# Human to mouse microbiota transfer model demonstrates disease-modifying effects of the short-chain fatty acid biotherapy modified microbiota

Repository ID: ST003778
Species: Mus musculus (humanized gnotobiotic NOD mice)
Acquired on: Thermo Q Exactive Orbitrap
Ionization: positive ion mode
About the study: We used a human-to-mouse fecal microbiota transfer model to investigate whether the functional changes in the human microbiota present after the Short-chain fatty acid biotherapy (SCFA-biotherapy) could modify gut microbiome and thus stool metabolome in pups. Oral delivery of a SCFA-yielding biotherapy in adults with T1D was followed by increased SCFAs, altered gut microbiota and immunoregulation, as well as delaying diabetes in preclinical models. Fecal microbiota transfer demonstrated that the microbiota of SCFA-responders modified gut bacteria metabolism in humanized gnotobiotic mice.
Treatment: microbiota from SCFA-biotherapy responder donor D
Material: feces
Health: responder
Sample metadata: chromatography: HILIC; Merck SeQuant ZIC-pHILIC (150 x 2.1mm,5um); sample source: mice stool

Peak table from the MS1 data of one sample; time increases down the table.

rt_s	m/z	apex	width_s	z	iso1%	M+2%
458	296.112	4.0e6	62	-	-	-
458	336.230	3.8e6	6	-	-	-
458	263.139	3.7e6	10	-	-	-
458	208.134	3.6e6	5	-	-	-
458	374.245	3.5e6	5	-	-	-
458	208.097	3.4e6	7	-	-	-
458	351.155	3.3e6	7	-	-	-
458	314.123	3.2e6	23	-	-	-
458	287.139	3.2e6	5	-	-	-
458	303.155	3.1e6	6	-	-	-
458	294.133	3.1e6	8	-	-	-
458	340.138	3.0e6	9	-	-	-
458	140.071	3.0e6	8	-	-	-
458	212.129	3.0e6	5	-	-	-
458	335.161	3.0e6	8	-	-	-
458	254.139	2.9e6	5	-	-	-
458	196.134	2.9e6	4	-	-	-
458	278.138	2.9e6	5	-	-	-
458	344.280	2.9e6	5	-	-	-
458	307.166	2.7e6	7	-	-	-
458	337.176	2.7e6	14	-	-	-
458	306.133	2.7e6	6	-	-	-
458	293.149	2.6e6	6	-	-	-
458	237.124	2.6e6	7	-	-	-
458	268.130	2.6e6	7	-	-	-
458	209.093	2.5e6	6	-	-	-
458	354.154	2.5e6	8	-	-	-
458	273.123	2.5e6	6	-	-	-
458	328.139	2.5e6	9	-	-	-
458	153.066	2.5e6	6	-	-	-
458	206.118	2.5e6	5	-	-	-
458	184.109	2.5e6	6	-	-	-
458	626.367	2.4e6	7	-	-	-
458	321.144	2.3e6	30	-	-	-
458	264.123	2.3e6	8	-	-	-
458	246.113	2.3e6	5	-	-	-
458	296.149	2.3e6	9	-	-	-
458	198.113	2.3e6	8	-	-	-
458	468.336	2.2e6	4	-	-	-
458	290.139	2.2e6	4	-	-	-
458	154.087	2.2e6	5	-	-	-
458	341.150	2.2e6	10	-	-	-
458	301.119	2.2e6	8	-	-	-
458	283.129	2.1e6	10	-	-	-
458	188.129	2.1e6	5	-	-	-
458	350.208	2.1e6	4	-	-	-
458	350.124	2.1e6	8	-	-	-
458	258.146	2.1e6	7	-	-	-
458	291.133	2.0e6	9	-	-	-
458	364.139	2.0e6	14	-	-	-
458	222.114	2.0e6	8	-	-	-
458	266.139	2.0e6	9	-	-	-
458	308.113	2.0e6	36	-	-	-
458	360.165	1.8e6	23	-	-	-
458	337.140	1.8e6	24	-	-	-
458	336.144	1.8e6	10	-	-	-
458	405.166	1.7e6	9	-	-	-
458	276.123	1.7e6	25	-	-	-
458	401.338	1.7e6	4	-	-	-
458	285.125	1.7e6	8	-	-	-
458	400.248	1.6e6	8	-	-	-
458	251.139	1.6e6	10	-	-	-
458	346.213	1.5e6	5	-	-	-
458	320.163	1.5e6	7	-	-	-
458	335.235	1.5e6	4	-	-	-
458	304.228	1.5e6	5	-	-	-
458	336.193	1.5e6	8	-	-	-
458	378.118	1.4e6	9	-	-	-
458	241.155	1.4e6	14	-	-	-
458	326.209	1.4e6	7	-	-	-
458	366.154	1.4e6	6	-	-	-
458	234.113	1.3e6	5	-	-	-
458	408.166	1.3e6	9	-	-	-
458	362.208	1.3e6	19	-	-	-
458	300.192	1.3e6	6	-	-	-
458	207.077	1.3e6	7	-	-	-
458	239.122	1.3e6	10	-	-	-
458	282.146	1.3e6	11	-	-	-
458	338.159	1.3e6	5	-	-	-
458	275.161	1.2e6	5	-	-	-
458	330.154	1.1e6	21	-	-	-
458	339.192	1.0e6	16	-	-	-
458	375.156	1.0e6	7	-	-	-
458	277.155	9.9e5	4	-	-	-
458	244.098	9.5e5	6	-	-	-
459	429.145	4.7e6	6	-	-	-
459	224.129	4.1e6	7	-	-	-
459	443.161	3.9e6	5	-	-	-
459	321.218	3.8e6	10	-	-	-
459	255.134	3.7e6	67	-	-	-
459	541.267	3.6e6	5	-	-	-
459	323.160	3.4e6	14	-	-	-
459	270.134	3.2e6	16	-	-	-
459	252.123	3.1e6	12	-	-	-
459	300.143	3.0e6	34	-	-	-
459	317.113	3.0e6	11	-	-	-
459	262.108	3.0e6	9	-	-	-
459	218.139	2.9e6	8	-	-	-
459	280.118	2.8e6	10	-	-	-
459	329.114	2.8e6	10	-	-	-
